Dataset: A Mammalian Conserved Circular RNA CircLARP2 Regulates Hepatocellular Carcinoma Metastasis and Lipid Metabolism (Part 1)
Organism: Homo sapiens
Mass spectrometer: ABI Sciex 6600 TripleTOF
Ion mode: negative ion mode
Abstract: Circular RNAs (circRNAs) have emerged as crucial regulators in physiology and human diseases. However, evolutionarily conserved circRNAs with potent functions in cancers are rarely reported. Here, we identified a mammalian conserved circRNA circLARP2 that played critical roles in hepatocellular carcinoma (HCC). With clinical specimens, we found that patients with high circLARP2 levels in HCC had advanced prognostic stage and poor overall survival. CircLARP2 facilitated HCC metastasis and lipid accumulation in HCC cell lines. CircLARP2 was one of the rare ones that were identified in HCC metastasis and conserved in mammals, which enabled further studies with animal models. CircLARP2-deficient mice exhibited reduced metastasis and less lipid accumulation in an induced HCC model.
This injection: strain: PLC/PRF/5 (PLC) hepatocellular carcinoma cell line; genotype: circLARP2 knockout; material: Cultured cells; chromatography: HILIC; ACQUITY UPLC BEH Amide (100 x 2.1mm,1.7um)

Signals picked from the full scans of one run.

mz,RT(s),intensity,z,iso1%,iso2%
1411.911,845,5.3e5,1,83,39
828.598,845,2.9e5,1,68,-
1479.897,845,2.0e5,1,99,-
1156.736,845,2.0e5,-,-,-
1474.262,845,1.4e5,-,-,-
962.612,845,1.3e5,-,-,-
836.702,846,8.5e5,1,65,18
868.609,846,3.4e5,1,36,-
876.651,846,2.2e5,-,-,-
722.634,846,1.8e5,-,-,-
1011.766,846,1.7e5,-,-,-
221.155,846,1.3e5,-,-,-
1365.905,846,1.2e5,-,-,-
726.544,846,1.2e5,-,-,-
1314.229,847,6.9e5,1,93,53
1504.315,847,5.1e5,1,96,61
1304.202,847,2.2e5,-,-,-
796.627,847,1.6e5,-,-,-
650.611,848,1.1e6,1,44,15
680.623,848,9.8e5,1,46,-
888.726,848,3.2e5,-,-,-
918.623,848,2.5e5,1,80,-
916.651,848,2.1e5,-,-,-
765.523,848,2.0e5,-,-,-
364.359,848,2.0e5,-,-,-
946.657,848,1.4e5,-,-,-
748.512,849,4.5e5,1,47,-
1288.216,849,4.1e5,1,92,-
705.618,849,3.7e5,1,39,-
666.920,849,3.4e5,1,48,-
878.668,849,2.6e5,1,65,-
1010.763,849,2.1e5,-,-,-
1076.622,849,1.8e5,-,-,-
220.147,849,1.5e5,-,-,-
232.932,849,1.0e5,-,-,-
993.671,850,1.1e6,1,32,-
780.585,850,7.9e5,1,68,-
1478.299,850,7.4e5,1,96,53
940.652,850,6.1e5,1,46,-
857.148,850,5.0e5,-,-,-
770.611,850,3.5e5,1,39,-
1658.353,850,2.4e5,1,106,99
708.613,850,2.1e5,-,-,-
700.532,850,1.5e5,-,-,-
724.648,850,1.4e5,-,-,-
1726.341,850,1.3e5,1,79,-
1736.372,851,1.2e6,1,97,62
1622.379,851,8.7e5,1,98,56
970.671,851,6.7e5,1,59,24
986.651,851,6.7e5,1,63,22
895.703,851,5.5e5,1,50,-
955.608,851,3.9e5,1,71,-
711.636,851,2.8e5,-,-,-
1685.395,851,2.3e5,1,107,-
696.616,851,2.0e5,1,70,-
1024.602,851,1.6e5,-,-,-
1753.370,851,1.3e5,-,-,-
491.361,851,1.3e5,-,-,-
900.718,852,1.1e6,1,67,-
938.600,852,3.0e5,1,37,-
1054.639,852,2.8e5,1,63,-
682.633,852,2.3e5,-,-,-
663.538,852,2.2e5,1,48,-
672.633,852,1.8e5,1,59,-
978.756,852,1.5e5,-,-,-
1023.596,852,1.4e5,-,-,-
678.609,852,1.2e5,-,-,-
735.633,852,1.2e5,-,-,-
914.648,853,3.9e5,1,57,-
728.643,853,2.0e5,-,-,-
908.658,853,1.7e5,-,-,-
984.637,853,1.1e5,-,-,-
801.688,854,9.9e5,1,54,-
1060.655,854,4.0e5,1,46,-
1008.637,854,2.5e5,1,93,-
1077.624,854,1.8e5,-,-,-
948.711,854,1.6e5,1,65,-
982.637,854,1.6e5,-,-,-
1128.643,854,1.4e5,-,-,-
898.694,855,8.2e5,1,59,-
806.600,855,6.8e5,-,-,-
1100.747,855,4.2e5,1,76,27
851.681,855,2.4e5,-,-,-
991.667,855,1.8e5,-,-,-
732.636,855,1.7e5,-,-,-
648.626,856,7.1e5,-,-,-
736.649,856,6.7e5,1,51,-
997.686,856,6.1e5,1,51,-
774.530,856,4.7e5,1,47,-
1065.673,856,2.6e5,1,51,-
692.283,856,1.8e5,1,49,-
919.669,856,1.7e5,1,39,-
692.949,856,1.5e5,-,-,-
828.597,856,1.5e5,-,-,-
983.735,856,1.2e5,-,-,-
876.679,856,1.2e5,-,-,-
853.684,856,9.2e4,1,65,-
698.633,857,5.2e5,1,46,14
711.617,857,2.9e5,-,-,-
1340.245,857,2.8e5,1,95,49
